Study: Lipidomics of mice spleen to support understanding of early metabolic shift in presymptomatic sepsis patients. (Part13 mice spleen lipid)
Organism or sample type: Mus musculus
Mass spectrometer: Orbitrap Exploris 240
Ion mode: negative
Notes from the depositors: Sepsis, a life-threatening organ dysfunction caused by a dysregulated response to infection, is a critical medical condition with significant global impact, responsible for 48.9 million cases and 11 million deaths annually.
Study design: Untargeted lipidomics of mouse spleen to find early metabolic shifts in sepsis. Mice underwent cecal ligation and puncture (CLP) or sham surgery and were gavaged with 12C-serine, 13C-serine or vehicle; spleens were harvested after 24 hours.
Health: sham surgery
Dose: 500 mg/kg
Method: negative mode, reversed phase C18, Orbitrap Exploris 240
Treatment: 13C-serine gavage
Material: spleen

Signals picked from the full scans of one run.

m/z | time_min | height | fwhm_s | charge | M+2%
1025.161 | 13.94 | 1.2e7 | 4 | 1 | 96
1239.279 | 13.94 | 1.0e7 | 4 | 1 | 61
1238.281 | 13.94 | 7.8e6 | 4 | - | -
1237.280 | 13.94 | 6.3e6 | 4 | - | -
297.047 | 13.94 | 5.0e6 | 4 | - | -
1264.297 | 13.94 | 4.1e6 | 4 | 1 | -
387.097 | 13.94 | 3.5e6 | 3 | 1 | 18
225.025 | 13.94 | 3.2e6 | 3 | - | -
240.059 | 13.94 | 2.8e6 | 4 | 1 | -
1315.294 | 13.94 | 2.1e6 | 4 | 1 | -
241.056 | 13.94 | 2.0e6 | 4 | - | -
1115.211 | 13.95 | 2.8e7 | 5 | 1 | 108
567.088 | 13.95 | 5.7e6 | 3 | 1 | 34
224.027 | 13.95 | 4.0e6 | 4 | 1 | 7
845.675 | 13.95 | 2.7e6 | 5 | 1 | 15
1097.201 | 13.95 | 2.6e6 | 5 | 1 | 95
521.082 | 13.95 | 1.6e6 | 3 | 1 | 31
1204.175 | 13.96 | 2.2e6 | 6 | 1 | 61
1328.168 | 13.96 | 1.9e6 | 8 | 1 | 69
1203.174 | 13.96 | 1.8e6 | 6 | - | -
461.116 | 14.03 | 5.2e6 | 3 | 1 | 25
1085.128 | 14.03 | 5.2e6 | 7 | 1 | 106
1157.167 | 14.03 | 3.6e6 | 7 | 1 | 100
1055.245 | 14.04 | 1.5e7 | 4 | 1 | 99
507.121 | 14.04 | 2.0e6 | 4 | 1 | 29
1169.237 | 14.05 | 3.3e6 | 5 | 1 | 99
1093.220 | 14.05 | 3.2e6 | 5 | 1 | 55
1091.222 | 14.05 | 2.4e6 | 5 | 1 | -
789.144 | 14.07 | 1.8e6 | 5 | - | -
1206.262 | 14.07 | 1.6e6 | 3 | 1 | 81
790.145 | 14.07 | 1.6e6 | 3 | 1 | 35
1025.162 | 14.13 | 9.4e6 | 5 | 1 | 93
1115.212 | 14.13 | 9.3e6 | 6 | - | -
1119.209 | 14.13 | 3.9e6 | 6 | 1 | 23
1153.189 | 14.13 | 1.5e6 | 6 | 1 | -
842.672 | 14.15 | 2.3e6 | 4 | 1 | 17
1085.128 | 14.16 | 3.5e6 | 5 | 1 | 106
1205.261 | 14.17 | 3.6e6 | 5 | 1 | -
1311.299 | 14.20 | 5.7e6 | 4 | - | -
1391.305 | 14.20 | 4.2e6 | 5 | 1 | 87
1338.319 | 14.20 | 3.3e6 | 4 | 1 | -
743.139 | 14.20 | 3.1e6 | 6 | 1 | 60
1321.329 | 14.21 | 9.0e7 | 4 | 1 | -
223.028 | 14.21 | 3.2e7 | 4 | - | -
239.060 | 14.21 | 1.6e7 | 4 | - | -
313.078 | 14.21 | 1.5e7 | 4 | 1 | 14
1312.300 | 14.21 | 7.6e6 | 4 | 1 | 98
297.047 | 14.21 | 4.6e6 | 4 | - | -
224.027 | 14.21 | 4.4e6 | 4 | 1 | 4
225.025 | 14.21 | 3.2e6 | 4 | - | -
202.079 | 14.21 | 3.1e6 | 4 | 1 | -
387.097 | 14.21 | 2.6e6 | 4 | 1 | 21
1389.313 | 14.21 | 2.3e6 | 5 | 1 | -
240.059 | 14.21 | 2.0e6 | 4 | 1 | -
1349.322 | 14.21 | 1.7e6 | 3 | 1 | 40
241.056 | 14.21 | 1.7e6 | 4 | - | -
859.690 | 14.22 | 5.9e6 | 5 | 1 | 16
692.619 | 14.38 | 2.0e7 | 4 | 1 | 17
682.591 | 14.38 | 5.5e6 | 4 | 1 | 47
709.609 | 14.38 | 3.9e6 | 4 | 1 | 17
760.607 | 14.39 | 2.1e6 | 3 | 1 | 16
856.687 | 14.41 | 5.1e6 | 4 | 1 | 19
666.604 | 14.41 | 2.6e6 | 4 | 1 | 16
1187.251 | 14.43 | 1.5e6 | 5 | 1 | -
1307.185 | 14.44 | 2.0e6 | 12 | 1 | -
1098.201 | 14.44 | 1.6e6 | 5 | 1 | 76
1395.348 | 14.45 | 6.4e7 | 3 | 1 | -
223.028 | 14.45 | 3.0e7 | 3 | - | -
239.060 | 14.45 | 1.4e7 | 3 | - | -
313.078 | 14.45 | 7.4e6 | 3 | 1 | 17
224.027 | 14.45 | 3.7e6 | 3 | 1 | 9
1217.134 | 14.45 | 3.2e6 | 9 | 1 | -
1412.335 | 14.45 | 3.1e6 | 4 | 1 | -
225.025 | 14.45 | 3.0e6 | 3 | - | -
1465.324 | 14.45 | 3.0e6 | 5 | 1 | 77
297.047 | 14.45 | 2.6e6 | 3 | - | -
240.059 | 14.45 | 1.8e6 | 3 | 1 | -
1464.332 | 14.45 | 1.8e6 | 4 | - | -
1385.319 | 14.47 | 4.0e6 | 3 | 1 | -
202.079 | 14.47 | 2.2e6 | 5 | 1 | -
1233.257 | 14.60 | 1.8e6 | 4 | 1 | -
1293.225 | 14.67 | 1.6e6 | 4 | 1 | -
1469.367 | 14.68 | 3.7e7 | 3 | 1 | -
223.028 | 14.68 | 2.1e7 | 3 | - | -
239.060 | 14.68 | 8.0e6 | 3 | - | -
313.078 | 14.68 | 5.0e6 | 3 | 1 | 15
224.027 | 14.68 | 2.6e6 | 3 | 1 | 7
1459.337 | 14.68 | 2.5e6 | 4 | 1 | -
297.047 | 14.68 | 2.4e6 | 3 | - | -
225.025 | 14.68 | 2.0e6 | 4 | - | -
202.079 | 14.68 | 1.8e6 | 4 | 1 | -
1397.237 | 14.68 | 1.7e6 | 10 | 1 | -
1486.353 | 14.68 | 1.7e6 | 4 | 1 | -
1218.135 | 14.69 | 2.2e6 | 5 | 1 | 81
1187.250 | 14.84 | 3.0e6 | 5 | 1 | -
1157.167 | 14.87 | 4.1e6 | 7 | 1 | -
1247.219 | 14.88 | 3.5e6 | 7 | 1 | -
239.060 | 14.88 | 2.5e6 | 4 | - | -
223.028 | 14.89 | 1.1e7 | 4 | - | -
313.078 | 14.89 | 2.1e6 | 4 | 1 | 14
